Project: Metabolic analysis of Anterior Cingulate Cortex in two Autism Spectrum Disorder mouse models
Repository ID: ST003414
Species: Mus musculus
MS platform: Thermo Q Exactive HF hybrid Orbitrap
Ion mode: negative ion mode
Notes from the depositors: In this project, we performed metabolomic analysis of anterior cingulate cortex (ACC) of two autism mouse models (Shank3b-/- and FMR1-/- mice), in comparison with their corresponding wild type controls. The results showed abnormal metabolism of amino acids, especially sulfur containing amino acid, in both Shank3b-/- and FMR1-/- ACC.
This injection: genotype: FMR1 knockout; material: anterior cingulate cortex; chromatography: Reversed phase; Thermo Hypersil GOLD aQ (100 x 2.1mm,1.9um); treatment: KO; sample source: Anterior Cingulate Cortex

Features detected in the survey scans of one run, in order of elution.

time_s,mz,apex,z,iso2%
395,121.0300,7.6e5,-,-
395,236.0433,1.8e5,-,-
395,235.0449,1.0e5,-,-
397,235.0410,1.5e5,-,-
397,807.3669,1.6e5,1,-
398,403.1795,3.4e5,2,-
399,235.9061,2.2e5,-,-
399,116.9052,1.6e5,-,-
399,234.9083,1.3e5,-,-
400,121.0300,7.2e5,-,-
401,160.9392,1.8e5,-,-
401,116.9311,1.7e5,-,-
401,115.9446,1.1e5,-,-
401,235.9120,1.9e5,-,-
402,260.1873,1.2e5,-,-
403,236.0364,2.0e5,-,-
403,235.0381,1.2e5,-,-
404,234.9891,1.2e5,-,-
404,234.9901,1.2e5,-,-
404,116.9516,1.7e5,-,-
404,115.9432,1.2e5,-,-
405,116.9059,1.7e5,-,-
405,115.8984,1.2e5,-,-
406,116.9321,1.9e5,-,-
407,236.0432,1.5e5,-,-
407,171.0127,3.5e5,1,-
408,236.0367,2.0e5,-,-
408,235.0384,1.2e5,-,-
411,692.3394,1.1e5,1,-
412,235.9117,1.9e5,-,-
413,116.9519,1.8e5,1,-
413,235.0420,1.3e5,-,-
413,234.9885,1.0e5,-,-
414,160.9392,1.9e5,1,-
415,116.9310,1.5e5,-,-
415,115.9231,1.2e5,-,-
415,234.9899,1.1e5,-,-
415,236.0360,1.4e5,-,-
416,116.9523,1.7e5,-,-
417,129.0562,6.2e5,-,-
417,134.0477,2.2e5,-,-
417,116.9068,1.8e5,-,-
417,115.8993,1.4e5,-,-
417,234.9135,1.3e5,-,-
417,248.0796,1.2e5,-,-
419,115.9448,1.2e5,-,-
419,399.2370,2.1e5,1,-
419,241.2179,1.2e5,-,-
420,116.9319,1.8e5,-,-
420,115.9239,1.6e5,-,-
423,234.9896,1.0e5,-,-
423,116.9054,1.8e5,-,-
425,116.9072,1.6e5,-,-
425,116.9529,1.4e5,-,-
425,115.8997,1.3e5,-,-
425,234.9146,1.2e5,-,-
426,116.9056,1.8e5,-,-
426,115.8980,1.5e5,-,-
426,115.9448,1.2e5,-,-
427,391.5723,2.2e5,2,-
427,784.1525,9.5e5,1,-
427,159.1032,2.7e5,1,-
427,116.9308,1.8e5,1,-
427,115.9230,1.5e5,-,-
427,235.0403,1.4e5,-,-
428,116.9513,1.9e5,-,-
428,115.9432,1.5e5,-,-
428,235.9063,2.0e5,-,-
429,234.9092,1.3e5,-,-
430,201.1138,1.6e5,1,-
430,235.9099,2.1e5,-,-
432,234.9142,1.1e5,-,-
432,235.9125,1.4e5,-,-
432,100.9340,6.4e5,-,-
432,236.0425,1.9e5,-,-
432,116.9072,1.5e5,-,-
432,235.0442,1.1e5,-,-
433,116.9311,1.8e5,-,-
433,235.9882,1.6e5,-,-
433,236.0354,1.2e5,-,-
433,116.9057,1.8e5,-,-
434,234.9818,1.8e5,-,-
434,116.9068,1.6e5,-,-
434,116.9502,1.1e5,-,-
436,101.0612,6.0e5,-,-
436,234.9082,1.1e5,-,-
436,977.7082,1.0e5,-,-
437,236.0383,2.1e5,-,-
437,116.9519,1.8e5,-,-
438,236.0361,1.4e5,-,-
438,236.0429,1.7e5,-,-
438,116.9529,1.5e5,-,-
438,323.0893,1.2e5,-,-
439,115.9441,1.6e5,-,-
440,116.9319,1.4e5,-,-
440,115.9235,1.4e5,-,-
441,116.9219,1.1e6,-,-
441,235.9116,1.8e5,-,-
441,116.9071,1.5e5,-,-
441,115.8996,1.4e5,-,-
